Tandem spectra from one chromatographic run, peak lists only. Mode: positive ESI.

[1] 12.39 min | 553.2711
very strong, > 60 %: m/z 507.2090; 525.2211; 535.2180
medium, 5–25 %: m/z 353.1841; 381.1400; 440.1200; 450.1871; 478.2211; 508.2261; 526.2321; 536.2770
weak, ≤ 5 %: m/z 354.0881; 383.0930; 410.2721; 438.2631; 439.2330; 441.0861; 479.2121; 505.8430; 509.2951; 527.1561; 529.3621; 534.4590; 537.2420

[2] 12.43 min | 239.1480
very strong, > 60 %: m/z 211.1491
strong, 25–60 %: m/z 132.1101
medium, 5–25 %: m/z 91.1001; 119.0951; 120.0741; 147.0211; 194.0971; 210.0941; 212.1380; 222.0901
weak, ≤ 5 %: m/z 108.0480; 130.1150; 133.1161; 144.1391; 148.0531; 161.1081; 182.1131; 195.1300; 196.0680; 221.0951; 223.0130

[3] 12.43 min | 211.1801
very strong, > 60 %: m/z 119.0761; 120.0491; 194.1741
medium, 5–25 %: m/z 80.0961; 90.9910; 121.0260; 130.0611; 132.1160; 133.0601; 144.1091; 168.1411; 182.1151; 183.1041; 184.1381; 195.1970
weak, ≤ 5 %: m/z 115.0520; 158.1831; 165.1111; 167.1091; 169.1221; 170.0710; 179.9870; 185.0630; 196.1701; 201.0091; 204.0251; 205.0660; 206.1101

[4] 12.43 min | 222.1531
very strong, > 60 %: m/z 194.1110
strong, 25–60 %: m/z 195.0371; 205.0971
medium, 5–25 %: m/z 137.0510; 164.0941; 167.0261; 204.1021; 205.9210
weak, ≤ 5 %: m/z 138.9600; 145.1671; 149.0990; 151.1180; 151.9980; 154.0530; 162.0480; 163.0181; 166.0951; 176.1750; 180.1090; 181.1251; 195.9810; 207.1671; 215.0030; 216.9910; 219.1780

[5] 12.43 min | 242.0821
very strong, > 60 %: m/z 214.1011
strong, 25–60 %: m/z 96.1151; 213.0371
medium, 5–25 %: m/z 81.0291; 91.0741; 97.0761; 118.0591; 124.0041; 134.0790; 144.1041; 145.0321; 162.0491; 171.0690; 173.0671; 185.1131; 186.1320; 196.0071; 197.1071; 199.1381; 215.0521; 224.0131; 225.0851
weak, ≤ 5 %: m/z 78.0511; 116.0410; 124.9940; 146.0521; 150.0301; 157.1040; 168.0240; 169.0361; 172.1381; 198.0521; 200.1421; 201.0921; 212.1591; 223.0941

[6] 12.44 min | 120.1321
very strong, > 60 %: m/z 93.1240; 103.2020
medium, 5–25 %: m/z 92.2241

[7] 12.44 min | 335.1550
very strong, > 60 %: m/z 307.1530
strong, 25–60 %: m/z 289.2271; 291.1090; 306.1681; 317.1561
medium, 5–25 %: m/z 176.0810; 187.9701; 190.1061; 209.1411; 218.2040; 219.0581; 221.1610; 222.1060; 237.8950; 246.9801; 261.1270; 273.1641; 274.2271; 278.3271; 279.1300; 288.1320; 290.1270; 292.0291; 293.0131; 308.1620; 316.1981; 318.0921
weak, ≤ 5 %: m/z 130.1571; 217.0191; 220.1450; 230.0801; 237.0890; 250.0850; 272.2471; 280.2610; 298.0670

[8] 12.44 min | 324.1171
very strong, > 60 %: m/z 306.1430; 307.0831
strong, 25–60 %: m/z 144.0900; 202.0531; 278.1440; 280.1270; 281.0910
medium, 5–25 %: m/z 120.0071; 123.0360; 135.0821; 144.9600; 171.0311; 172.0591; 173.1581; 202.9870; 206.1920; 221.1581; 231.1160; 232.0581; 235.0240; 239.0791; 251.0100; 256.0110; 259.1790; 260.0141; 263.0461; 264.1010; 267.1490; 277.1880; 279.1381; 293.2010; 295.1400; 296.0681; 297.1941; 305.0970; 308.0050

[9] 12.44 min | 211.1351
very strong, > 60 %: m/z 119.0641; 120.0441; 194.0731
strong, 25–60 %: m/z 182.1211
medium, 5–25 %: m/z 80.0261; 91.0710; 108.0761; 121.1140; 130.0351; 132.0791; 144.0981; 150.0661; 154.0441; 168.0700; 183.1240; 184.1181; 192.0621; 193.0381; 195.1211
weak, ≤ 5 %: m/z 104.9891; 115.0361; 138.0400; 142.1201; 155.0871; 158.0350; 164.0250; 165.1161; 166.0950; 167.1351; 169.1160; 170.1001; 180.1230; 181.1000; 184.9650; 196.0531; 197.1460

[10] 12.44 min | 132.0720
very strong, > 60 %: m/z 105.0711
medium, 5–25 %: m/z 115.0541; 117.1061
weak, ≤ 5 %: m/z 91.0371; 103.9810; 106.1140; 127.0830

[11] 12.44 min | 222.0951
very strong, > 60 %: m/z 194.0881
medium, 5–25 %: m/z 176.1220; 180.1091; 193.1010; 195.0121; 203.1470; 204.1291; 205.0451
weak, ≤ 5 %: m/z 104.9390; 121.0980; 124.1371; 129.1090; 135.0961; 136.8441; 138.0900; 152.0730; 153.1220; 153.9810; 160.9301; 164.1340; 165.0260; 166.1290; 167.0831; 169.0000; 175.0761; 177.1011; 177.9901; 178.9850; 181.0771; 191.0101; 192.0920; 207.1421

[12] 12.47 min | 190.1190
very strong, > 60 %: m/z 158.0551
strong, 25–60 %: m/z 90.1241
medium, 5–25 %: m/z 130.0451; 172.0851
weak, ≤ 5 %: m/z 86.0361; 144.0370; 162.1101

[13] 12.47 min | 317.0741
very strong, > 60 %: m/z 217.0421; 299.1541
medium, 5–25 %: m/z 158.1041; 202.0801; 218.0601; 271.0891; 300.1640
weak, ≤ 5 %: m/z 159.1971; 160.0101; 253.1180; 272.1951; 289.1060; 314.7860

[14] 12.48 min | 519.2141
very strong, > 60 %: m/z 501.2610
strong, 25–60 %: m/z 474.2471; 483.1041; 491.1821; 500.2050; 502.2421; 503.1311
medium, 5–25 %: m/z 205.1151; 231.1510; 281.1121; 309.1600; 310.2110; 357.1490; 369.9891; 371.1911; 373.1041; 375.1030; 387.1460; 392.9120; 402.1201; 403.0821; 416.1090; 419.1871; 422.0240; 430.9021; 453.2001; 454.0540; 459.2731; 471.2180; 472.2331; 473.1591; 475.1381; 482.1960; 489.0351; 490.1411; 492.2111

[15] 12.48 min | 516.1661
very strong, > 60 %: m/z 498.1871
strong, 25–60 %: m/z 488.1931; 499.1681
medium, 5–25 %: m/z 369.2050; 383.1400; 384.3151; 386.2030; 389.1190; 390.1490; 391.2191; 403.0821; 426.1530; 427.3541; 435.3500; 438.2321; 445.4030; 456.2171; 457.2661; 468.1691; 470.1581; 471.1651; 472.3051; 473.3560; 474.2971; 480.3011; 481.1650; 486.1240; 489.1971; 500.0661
weak, ≤ 5 %: m/z 309.0611; 326.1220; 374.1060; 399.3231; 442.1440; 452.9341; 462.0630

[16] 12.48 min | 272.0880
very strong, > 60 %: m/z 244.1581
strong, 25–60 %: m/z 243.0651
medium, 5–25 %: m/z 81.1051; 164.0810; 174.0390; 174.9471; 186.2091; 187.1521; 192.0450; 199.0731; 201.1211; 216.0850; 225.1060; 226.0991; 227.0110; 229.0731; 230.2161; 242.0151; 245.1760; 253.1620; 254.1020
weak, ≤ 5 %: m/z 145.9781; 158.0790; 159.0851; 165.0870; 176.0981; 182.0680; 190.1250; 200.0831; 202.1500; 203.0500; 213.0260; 215.2041; 217.0001; 228.1280; 255.0610

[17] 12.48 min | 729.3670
very strong, > 60 %: m/z 711.3511
strong, 25–60 %: m/z 701.3591
medium, 5–25 %: m/z 616.2651; 702.3671; 712.3590
weak, ≤ 5 %: m/z 403.2280; 431.2641; 443.2131; 446.2361; 488.3181; 505.2041; 514.2711; 515.4711; 541.2731; 559.2531; 573.3401; 598.2321; 599.2720; 601.3130; 602.2930; 617.2391; 627.3531; 628.2120; 640.3250; 654.3140; 656.2530; 658.2671; 672.4000; 683.2860; 684.3141; 685.2830; 713.3331

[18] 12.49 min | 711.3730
very strong, > 60 %: m/z 683.3710; 693.3361
strong, 25–60 %: m/z 434.2040; 553.1841; 581.2761; 640.3420
medium, 5–25 %: m/z 290.1680; 318.1360; 406.1390; 431.2220; 435.1190; 449.2961; 451.1971; 453.2080; 496.2161; 506.1941; 524.3570; 554.2081; 564.2731; 569.1570; 580.1821; 592.2300; 598.2571; 600.2921; 641.3041; 666.2560; 675.3271; 682.2781; 684.3541; 694.2770
weak, ≤ 5 %: m/z 336.2131; 430.2750; 570.3550; 583.2681; 654.2070; 665.4200

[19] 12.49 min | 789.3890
very strong, > 60 %: m/z 601.3260
strong, 25–60 %: m/z 573.3210
medium, 5–25 %: m/z 488.2761; 574.2870; 583.2801; 602.2950
weak, ≤ 5 %: m/z 318.2261; 403.2521; 431.1930; 460.2280; 556.2841; 600.5151; 603.2100; 618.3670; 714.2731; 771.3410

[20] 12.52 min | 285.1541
very strong, > 60 %: m/z 239.0741
medium, 5–25 %: m/z 190.1620; 240.0070; 257.1111; 258.1051; 267.0670; 268.0260
weak, ≤ 5 %: m/z 130.1061; 168.1681; 178.0260; 190.9511; 194.1350; 196.0950; 211.1680; 212.9591; 216.1111; 220.1851; 223.2400; 224.0950; 226.0181; 238.2471; 266.1441

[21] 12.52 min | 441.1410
very strong, > 60 %: m/z 393.0911
strong, 25–60 %: m/z 423.1610
medium, 5–25 %: m/z 376.0930; 394.1130; 424.1040
weak, ≤ 5 %: m/z 309.1541; 327.1701; 377.1310; 395.1470; 412.1720; 422.2361; 425.1021

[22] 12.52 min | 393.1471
very strong, > 60 %: m/z 376.0820
strong, 25–60 %: m/z 377.0291
medium, 5–25 %: m/z 261.0611; 279.0760; 347.0451
weak, ≤ 5 %: m/z 233.1381; 262.0481; 278.1611; 280.0970; 348.0061; 375.2191

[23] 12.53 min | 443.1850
very strong, > 60 %: m/z 394.1770
strong, 25–60 %: m/z 424.1580
medium, 5–25 %: m/z 393.3141; 414.1011; 425.1181
weak, ≤ 5 %: m/z 235.1591; 263.2671; 282.1911; 310.0751; 326.9790; 328.1521; 377.0461; 378.1301; 396.0461; 397.2341; 398.1431; 406.0961

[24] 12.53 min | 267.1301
very strong, > 60 %: m/z 223.1231; 249.1131
strong, 25–60 %: m/z 239.1231
medium, 5–25 %: m/z 206.1161; 207.0870; 210.1501; 211.1721; 212.1021; 220.2781; 221.1220; 222.1441; 224.0511; 238.2061; 240.0971; 248.2721; 250.0800
weak, ≤ 5 %: m/z 167.1591; 169.0640; 183.1511; 185.0720; 195.1061; 196.0871; 197.0581; 208.0121; 209.1391; 219.2681; 225.0521; 226.0441; 237.1331; 240.8931; 250.7411; 251.9101; 253.2280; 263.1360; 264.0540; 265.1250

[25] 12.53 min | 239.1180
very strong, > 60 %: m/z 211.1380
strong, 25–60 %: m/z 212.0641
medium, 5–25 %: m/z 80.0081; 82.0580; 91.0361; 105.0771; 132.0381; 135.0681; 168.0141; 182.1031; 182.9261; 194.1741; 196.1321; 197.0990; 220.1360; 221.0911; 222.0750
weak, ≤ 5 %: m/z 106.1141; 120.0191; 121.0870; 133.1690; 135.9970; 143.9901; 147.9520; 156.0411; 161.0511; 165.1300; 167.1531; 179.1191; 180.1851; 183.9801; 193.1980; 195.0831; 198.0660; 225.0890; 229.9561

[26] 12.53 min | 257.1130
very strong, > 60 %: m/z 211.1761; 228.2151; 229.1081; 239.1231
strong, 25–60 %: m/z 132.0991; 138.0571; 158.0801; 170.0751; 188.0960; 210.1451; 212.0910; 213.0180; 214.0850; 216.0381; 230.0861; 238.0990; 240.0280; 251.1051; 252.0090; 253.1131
medium, 5–25 %: m/z 159.0330; 167.1641; 179.9900; 185.0950; 186.0390; 197.0530; 198.9851; 200.1611; 201.1521; 215.0740; 222.0711; 240.9811; 243.0641; 249.0141; 254.0561; 254.9840

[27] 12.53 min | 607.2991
very strong, > 60 %: m/z 508.2390
medium, 5–25 %: m/z 409.2090; 413.3430; 480.2991; 507.4991; 509.2440; 579.3160
weak, ≤ 5 %: m/z 296.1311; 367.2561; 395.2061; 410.2851; 411.2041; 412.3900; 414.2370; 481.3201; 490.1581; 580.2810; 589.0870

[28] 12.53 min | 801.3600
very strong, > 60 %: m/z 782.2751; 783.3060; 784.2681
strong, 25–60 %: m/z 764.3240
medium, 5–25 %: m/z 286.0820; 432.1500; 517.2090; 545.2321; 562.2190; 573.0580; 619.1821; 628.5361; 634.2690; 640.1031; 650.2350; 668.2870; 685.1950; 686.1921; 687.2051; 699.2560; 703.3210; 718.3690; 725.2690; 728.6180; 735.3301; 736.3210; 737.3990; 754.1741; 755.2811; 756.2731; 757.1570; 765.1691; 766.2410; 772.2570; 773.2820; 774.3441

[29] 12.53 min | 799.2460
very strong, > 60 %: m/z 781.1891; 782.3041
strong, 25–60 %: m/z 763.2820; 771.2590
medium, 5–25 %: m/z 434.1970; 438.2700; 467.4541; 475.1110; 562.2361; 581.1970; 590.2510; 609.2031; 611.1000; 632.1360; 669.5461; 673.9870; 683.0161; 684.2010; 700.0051; 701.3710; 704.2941; 709.8771; 724.9230; 729.3550; 737.2610; 738.5411; 753.4401; 754.3151; 755.2471; 756.4020; 764.2341; 765.3821; 767.7170; 772.3530; 790.2421; 791.1100

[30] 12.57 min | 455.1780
very strong, > 60 %: m/z 407.1081
medium, 5–25 %: m/z 408.0870; 437.1920; 438.1520
weak, ≤ 5 %: m/z 390.0991; 409.0131; 427.1701

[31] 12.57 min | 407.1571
very strong, > 60 %: m/z 390.1470
strong, 25–60 %: m/z 261.0811
medium, 5–25 %: m/z 278.1031; 279.1201; 361.0861; 389.1960; 391.1051
weak, ≤ 5 %: m/z 233.0181; 262.1360; 280.0451; 307.1371; 362.0531; 391.9720

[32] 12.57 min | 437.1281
very strong, > 60 %: m/z 407.1630
strong, 25–60 %: m/z 309.0881; 419.1281; 420.2001
medium, 5–25 %: m/z 281.0510; 290.9311; 327.0341; 392.0981; 408.2391; 409.2471; 418.0911; 421.2461
weak, ≤ 5 %: m/z 231.1440; 248.8690; 260.9731; 277.1370; 278.8710; 292.0771; 299.2061; 305.2500; 307.1100; 308.0160; 310.0320; 317.2720; 319.1681; 324.0520; 362.9370; 364.2590; 374.2930; 389.0401; 389.9800; 393.1730; 394.2191; 402.0680; 410.1900; 428.4141

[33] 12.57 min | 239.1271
very strong, > 60 %: m/z 211.1721
medium, 5–25 %: m/z 91.0031; 119.0601; 120.1211; 132.1041; 147.0830; 194.1031; 210.0761; 212.1621; 222.1091
weak, ≤ 5 %: m/z 108.0211; 130.0401; 133.1531; 142.0451; 144.0931; 148.0741; 160.9961; 168.1360; 182.1261; 195.0890; 196.0831; 197.1361; 221.1310; 223.0500

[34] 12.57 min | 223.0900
very strong, > 60 %: m/z 167.1361; 195.0801
strong, 25–60 %: m/z 194.1171
medium, 5–25 %: m/z 124.1221; 166.1511; 180.0881; 181.1041; 184.9661; 196.1091; 204.0420; 205.0811; 206.1430; 218.1290
weak, ≤ 5 %: m/z 69.9690; 80.9200; 105.0070; 110.1110; 129.9710; 151.9130; 155.1540; 163.1680; 164.1790; 167.9640; 174.1030; 174.8030; 176.2071; 177.0261; 179.0490; 191.8280; 198.8070; 207.1380; 215.1220; 220.0340

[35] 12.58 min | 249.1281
very strong, > 60 %: m/z 193.0801; 206.1661; 207.1181; 221.1140
strong, 25–60 %: m/z 181.0280; 203.1651; 204.1821; 220.1571; 222.1331; 232.0770
medium, 5–25 %: m/z 127.0920; 146.9431; 161.0271; 166.9570; 177.9801; 180.1001; 188.1631; 189.1141; 189.9241; 191.9961; 195.1601; 202.1560; 205.0350; 208.2171; 216.9681; 222.8581; 224.0290; 230.0401; 231.2081; 234.1430; 243.1151
weak, ≤ 5 %: m/z 151.1651; 162.1370; 164.1501; 191.0440; 213.9870

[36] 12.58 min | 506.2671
very strong, > 60 %: m/z 431.2121
strong, 25–60 %: m/z 318.1411; 403.2241
medium, 5–25 %: m/z 261.1281; 319.1441; 336.1641; 404.1851; 432.1970
weak, ≤ 5 %: m/z 171.1231; 233.1131; 262.0461; 290.1750; 337.2340; 393.2551; 488.3130

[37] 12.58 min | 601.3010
very strong, > 60 %: m/z 573.3000
strong, 25–60 %: m/z 574.3330
medium, 5–25 %: m/z 318.2050; 403.2350; 431.2281; 488.2271; 556.2470; 583.2991; 584.2890
weak, ≤ 5 %: m/z 188.0900; 335.1940; 386.1830; 404.2740; 432.2580; 454.2350; 460.2711; 487.4801; 489.2451; 499.2991; 528.3401; 557.2770; 572.4811; 575.2120

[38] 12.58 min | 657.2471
very strong, > 60 %: m/z 638.2740; 639.2400
strong, 25–60 %: m/z 591.2330; 620.1990; 621.2330; 630.2131; 640.1671
medium, 5–25 %: m/z 260.1980; 382.1140; 433.1380; 484.1520; 488.1300; 492.0741; 507.1311; 510.3430; 512.2521; 525.2210; 526.1671; 528.1301; 541.1791; 544.3060; 561.1620; 569.1451; 582.5140; 590.2820; 608.3921; 609.1770; 610.1041; 611.1440; 612.2601; 613.2631; 614.2870; 622.1291; 626.0801; 628.2571; 629.1650

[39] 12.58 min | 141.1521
very strong, > 60 %: m/z 70.0071; 112.0210
strong, 25–60 %: m/z 97.0941
medium, 5–25 %: m/z 94.0150; 96.0520; 110.0100; 110.9470; 113.0190; 113.8881

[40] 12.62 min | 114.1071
very strong, > 60 %: m/z 67.9821; 86.0271
medium, 5–25 %: m/z 59.0111; 85.0951; 86.9960; 96.1050
weak, ≤ 5 %: m/z 55.9720; 57.9561; 68.9781; 83.9881

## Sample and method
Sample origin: Trichophyton erinacei
Acquired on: Orbitrap Fusion
Strain: IMI 101051
Medium: Sabouraud dextrose broth
Material: culture broth extract
Extract: HP-20 resin, acetone eluate
Data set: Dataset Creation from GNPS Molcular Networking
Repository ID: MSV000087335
